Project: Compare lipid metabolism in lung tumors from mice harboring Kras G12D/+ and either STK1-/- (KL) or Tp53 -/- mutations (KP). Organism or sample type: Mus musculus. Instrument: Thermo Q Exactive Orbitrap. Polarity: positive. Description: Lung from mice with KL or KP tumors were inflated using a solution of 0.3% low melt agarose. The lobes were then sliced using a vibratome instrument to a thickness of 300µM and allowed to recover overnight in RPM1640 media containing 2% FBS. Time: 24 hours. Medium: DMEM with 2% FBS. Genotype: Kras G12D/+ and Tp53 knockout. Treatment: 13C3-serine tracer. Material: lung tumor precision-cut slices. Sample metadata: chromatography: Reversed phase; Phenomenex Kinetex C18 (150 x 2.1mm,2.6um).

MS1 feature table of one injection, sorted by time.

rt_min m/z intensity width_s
15.00 905.738 4.6e6 15
15.00 919.846 1.4e6 16
15.00 922.856 9.0e5 13
15.00 798.696 7.6e5 7
15.00 1497.979 7.3e5 8
15.01 911.820 5.7e6 13
15.01 907.806 5.0e6 16
15.01 554.513 1.4e6 29
15.01 871.678 1.1e6 15
15.01 547.472 1.0e6 8
15.01 918.843 1.0e6 13
15.01 841.714 9.7e5 10
15.01 930.793 8.0e5 8
15.01 994.771 7.2e5 12
15.01 804.648 7.1e5 6
15.01 929.745 6.3e5 14
15.02 865.713 6.3e6 6
15.02 901.726 5.4e6 17
15.02 905.799 4.3e6 12
15.02 945.757 1.4e6 8
15.02 923.859 1.2e6 11
15.02 1516.010 9.1e5 7
15.02 912.874 8.5e5 22
15.02 666.666 6.6e5 5
15.03 797.662 4.0e6 12
15.03 706.598 8.7e5 5
15.03 855.703 6.5e5 9
15.04 664.660 1.1e6 6
15.05 813.637 1.3e6 11
15.05 665.663 7.8e5 6
15.06 1448.304 1.5e6 8
15.06 1551.364 1.0e6 5
15.06 1531.391 7.6e5 7
15.07 636.647 5.3e6 7
15.07 1554.375 2.0e6 7
15.08 1532.393 1.5e6 6
15.08 1480.357 9.4e5 10
15.08 873.749 8.4e5 11
15.08 897.715 7.9e5 5
15.08 874.752 7.7e5 8
15.08 1305.299 7.5e5 5
15.09 614.623 5.5e6 7
15.09 709.692 3.2e6 7
15.09 688.600 2.6e6 6
15.09 854.699 9.1e5 10
15.09 1529.382 6.8e5 7
15.10 602.623 9.7e5 4
15.10 637.650 8.3e5 8
15.11 1447.301 1.6e6 6
15.11 1474.980 1.5e6 8
15.11 742.634 7.9e5 12
15.11 1477.347 7.4e5 10
15.12 1491.006 1.3e6 9
15.12 1534.400 8.4e5 8
15.12 908.710 7.0e5 8
15.12 1348.279 1.2e6 5
15.12 623.503 1.1e6 9
15.12 1481.361 1.0e6 9
15.12 1350.286 8.7e5 6
15.13 608.634 2.3e6 7
15.13 871.746 8.5e5 17
15.15 556.530 7.3e6 7
15.15 1326.300 1.9e6 6
15.15 1349.282 1.1e6 7
15.17 856.714 7.8e5 16
15.17 640.639 7.2e5 7
15.17 714.616 6.8e5 5
15.18 754.691 2.1e6 13
15.19 583.566 4.6e6 6
15.19 698.642 4.3e6 7
15.19 1352.372 2.7e6 11
15.19 719.637 1.3e6 9
15.19 735.708 8.0e5 7
15.19 565.555 4.6e6 6
15.19 1471.962 4.3e6 8
15.19 844.750 3.7e6 6
15.19 865.731 9.6e5 6
15.19 680.691 6.9e5 7
15.20 842.744 4.2e6 7
15.21 682.698 6.5e5 8
15.22 870.749 2.3e6 19
15.22 689.644 6.3e5 10
15.23 845.754 1.7e6 5
15.24 634.650 4.5e6 19
15.24 716.634 3.4e6 14
15.24 935.789 2.1e6 16
15.24 1350.372 2.0e6 12
15.24 549.488 1.7e6 18
15.24 938.799 1.6e6 15
15.24 1354.370 1.5e6 11
15.24 852.645 1.4e6 7
15.24 552.497 9.9e5 15
15.24 1033.899 8.9e5 22
15.25 659.597 1.2e6 6
15.25 920.311 1.0e6 6
15.25 694.597 8.4e5 7
15.26 1399.964 1.2e6 14
15.27 843.687 8.6e5 12
15.27 674.608 7.2e5 15
15.28 1040.770 1.1e6 10
